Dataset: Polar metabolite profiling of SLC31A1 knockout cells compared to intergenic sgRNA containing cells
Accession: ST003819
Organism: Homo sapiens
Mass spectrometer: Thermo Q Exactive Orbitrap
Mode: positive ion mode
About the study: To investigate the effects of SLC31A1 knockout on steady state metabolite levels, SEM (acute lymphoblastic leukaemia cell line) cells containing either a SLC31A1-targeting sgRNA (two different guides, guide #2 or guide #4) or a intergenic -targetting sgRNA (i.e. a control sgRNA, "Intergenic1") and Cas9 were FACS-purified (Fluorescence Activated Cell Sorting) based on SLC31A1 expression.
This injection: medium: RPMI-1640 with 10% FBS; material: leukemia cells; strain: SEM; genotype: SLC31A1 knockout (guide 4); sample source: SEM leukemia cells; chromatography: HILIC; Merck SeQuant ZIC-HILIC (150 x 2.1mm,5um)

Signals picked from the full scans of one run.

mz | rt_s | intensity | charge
243.069 | 542 | 4.4e5 | -
379.030 | 542 | 4.4e5 | -
328.123 | 542 | 3.5e5 | -
287.095 | 542 | 3.4e5 | -
362.074 | 542 | 3.3e5 | -
302.098 | 542 | 3.0e5 | -
306.118 | 543 | 2.0e6 | 1
261.058 | 543 | 1.1e6 | -
365.118 | 543 | 6.0e5 | -
149.044 | 543 | 5.5e5 | -
131.082 | 543 | 3.9e5 | -
379.043 | 543 | 2.9e5 | -
505.166 | 543 | 2.8e5 | -
309.129 | 543 | 2.1e5 | -
350.108 | 544 | 2.1e6 | 1
182.045 | 544 | 1.8e6 | 1
310.113 | 544 | 1.2e6 | -
204.044 | 544 | 9.8e5 | -
194.066 | 544 | 5.7e5 | -
367.134 | 544 | 4.5e5 | -
412.144 | 544 | 3.7e5 | -
273.072 | 544 | 3.6e5 | -
335.144 | 544 | 3.4e5 | -
347.108 | 544 | 3.3e5 | -
281.106 | 544 | 2.9e5 | -
284.097 | 544 | 2.8e5 | -
157.049 | 544 | 2.6e5 | -
266.066 | 544 | 2.6e5 | -
240.097 | 544 | 2.2e5 | -
225.087 | 545 | 7.0e5 | -
378.102 | 545 | 6.5e5 | -
440.139 | 545 | 6.3e5 | -
345.092 | 545 | 5.3e5 | -
356.097 | 545 | 5.0e5 | -
136.060 | 545 | 3.5e5 | -
390.102 | 545 | 3.2e5 | -
108.065 | 545 | 2.8e5 | -
295.113 | 545 | 2.7e5 | -
345.129 | 545 | 2.7e5 | -
141.999 | 545 | 2.7e5 | -
342.081 | 545 | 2.7e5 | -
224.055 | 545 | 2.5e5 | -
446.128 | 545 | 2.4e5 | -
335.108 | 545 | 2.4e5 | -
208.060 | 545 | 2.2e5 | -
205.082 | 546 | 9.9e5 | -
338.107 | 546 | 7.1e5 | -
317.097 | 546 | 6.5e5 | -
179.074 | 546 | 6.3e5 | -
329.097 | 546 | 5.9e5 | -
177.087 | 546 | 5.3e5 | -
236.113 | 546 | 4.4e5 | -
282.060 | 546 | 3.5e5 | -
361.123 | 546 | 3.3e5 | -
128.071 | 546 | 3.3e5 | -
224.076 | 546 | 3.3e5 | -
305.134 | 546 | 2.9e5 | -
355.113 | 546 | 2.9e5 | -
188.103 | 546 | 2.8e5 | -
388.122 | 546 | 2.8e5 | -
434.128 | 546 | 2.8e5 | -
432.113 | 546 | 2.6e5 | -
337.124 | 546 | 2.6e5 | -
357.129 | 546 | 2.5e5 | -
264.071 | 546 | 2.5e5 | -
119.045 | 546 | 2.2e5 | -
389.118 | 546 | 2.2e5 | -
148.060 | 548 | 1.7e6 | -
318.118 | 548 | 1.4e6 | -
410.129 | 548 | 1.1e6 | -
184.108 | 548 | 1.0e6 | -
344.097 | 548 | 6.8e5 | -
382.134 | 548 | 6.5e5 | -
406.134 | 548 | 3.8e5 | -
212.106 | 548 | 3.6e5 | -
317.048 | 548 | 3.5e5 | -
330.129 | 548 | 2.9e5 | -
205.090 | 548 | 2.6e5 | -
401.118 | 548 | 2.4e5 | -
384.092 | 548 | 2.3e5 | -
197.092 | 548 | 2.3e5 | -
291.069 | 548 | 2.2e5 | -
166.071 | 549 | 8.5e5 | -
300.119 | 549 | 6.7e5 | -
318.081 | 549 | 4.2e5 | -
298.055 | 549 | 4.1e5 | -
180.065 | 549 | 3.4e5 | -
88.039 | 549 | 2.7e5 | -
452.139 | 549 | 2.4e5 | -
257.065 | 550 | 1.3e6 | -
270.108 | 550 | 7.3e5 | -
72.081 | 550 | 7.2e5 | -
269.065 | 550 | 3.8e5 | -
354.139 | 550 | 3.6e5 | -
272.087 | 550 | 3.4e5 | -
372.092 | 550 | 2.6e5 | -
215.094 | 550 | 2.3e5 | -
305.086 | 550 | 2.2e5 | -
248.035 | 551 | 1.8e6 | -
171.061 | 551 | 1.3e6 | -
323.094 | 551 | 1.2e6 | -
360.139 | 551 | 9.4e5 | -
253.082 | 551 | 8.2e5 | -
234.077 | 551 | 7.3e5 | -
339.108 | 551 | 3.2e5 | -
145.061 | 551 | 2.9e5 | -
147.056 | 551 | 2.8e5 | -
426.047 | 551 | 2.6e5 | -
192.050 | 551 | 2.5e5 | -
277.199 | 551 | 2.2e5 | -
288.069 | 552 | 1.0e6 | -
130.042 | 552 | 4.5e5 | -
414.123 | 552 | 2.6e5 | -
313.175 | 552 | 2.3e5 | -
250.051 | 552 | 2.2e5 | -
229.118 | 553 | 3.3e5 | -
128.082 | 553 | 3.0e5 | -
135.055 | 553 | 2.5e5 | -
158.154 | 554 | 3.1e5 | -
239.102 | 554 | 2.4e5 | -
73.789 | 556 | 2.5e5 | -
121.062 | 556 | 2.2e5 | -
110.027 | 557 | 1.1e6 | -
213.050 | 557 | 8.1e5 | -
102.074 | 557 | 2.9e5 | -
191.164 | 557 | 2.7e5 | -
542.068 | 558 | 5.0e5 | -
373.074 | 558 | 4.8e5 | -
428.036 | 558 | 4.2e5 | -
298.092 | 558 | 3.5e5 | -
297.060 | 558 | 3.0e5 | -
80.049 | 558 | 2.4e5 | -
368.118 | 559 | 7.5e5 | -
169.058 | 559 | 6.8e5 | -
235.634 | 559 | 6.1e5 | -
73.790 | 559 | 3.5e5 | -
85.052 | 559 | 3.4e5 | -
190.118 | 559 | 2.3e5 | -
148.073 | 560 | 1.9e6 | -
183.040 | 560 | 9.6e5 | -
153.029 | 560 | 7.2e5 | -
193.037 | 560 | 4.5e5 | -
231.061 | 560 | 4.0e5 | -
219.061 | 561 | 1.3e6 | -
225.054 | 561 | 2.6e5 | -
85.028 | 561 | 2.2e5 | -
302.087 | 563 | 1.8e6 | 1
315.070 | 563 | 1.0e6 | -
444.113 | 563 | 7.9e5 | -
370.134 | 563 | 6.8e5 | -
201.123 | 564 | 4.1e5 | -
173.044 | 564 | 3.8e5 | -
344.075 | 564 | 2.8e5 | -
412.144 | 564 | 2.5e5 | -
206.102 | 565 | 2.0e6 | -
128.018 | 565 | 9.5e5 | -
167.048 | 565 | 6.4e5 | -
243.061 | 565 | 5.1e5 | -
148.004 | 566 | 3.4e5 | -
155.107 | 566 | 3.4e5 | -
163.050 | 566 | 2.4e5 | -
116.034 | 567 | 8.1e5 | -
74.024 | 567 | 2.4e5 | -
108.011 | 567 | 2.3e5 | -
87.055 | 568 | 1.7e6 | -
361.182 | 568 | 1.4e6 | 1
198.040 | 568 | 7.2e5 | -
446.186 | 568 | 4.9e5 | -
127.025 | 568 | 4.5e5 | -
226.082 | 568 | 4.4e5 | -
212.105 | 568 | 3.2e5 | -
311.087 | 568 | 3.1e5 | -
210.097 | 568 | 2.9e5 | -
208.060 | 568 | 2.7e5 | -
223.071 | 568 | 2.5e5 | -
81.045 | 568 | 2.4e5 | -
260.087 | 568 | 2.4e5 | -
323.116 | 568 | 2.4e5 | -
363.139 | 568 | 2.3e5 | -
384.113 | 568 | 2.2e5 | -
224.055 | 568 | 2.2e5 | -
160.060 | 569 | 1.7e6 | -
144.982 | 569 | 1.4e6 | -
146.081 | 569 | 6.9e5 | -
146.980 | 569 | 6.6e5 | -
473.119 | 569 | 5.7e5 | -
207.040 | 569 | 2.4e5 | -
169.061 | 569 | 2.4e5 | -
394.134 | 571 | 1.0e6 | -
72.044 | 571 | 3.7e5 | -
108.065 | 571 | 2.5e5 | -
372.091 | 571 | 2.5e5 | -
225.050 | 571 | 2.3e5 | -
138.076 | 571 | 2.2e5 | -
342.102 | 572 | 1.4e6 | -
277.103 | 572 | 1.3e6 | -
438.123 | 572 | 6.5e5 | -
171.029 | 572 | 6.4e5 | -
140.071 | 572 | 5.9e5 | -
296.097 | 572 | 5.3e5 | -
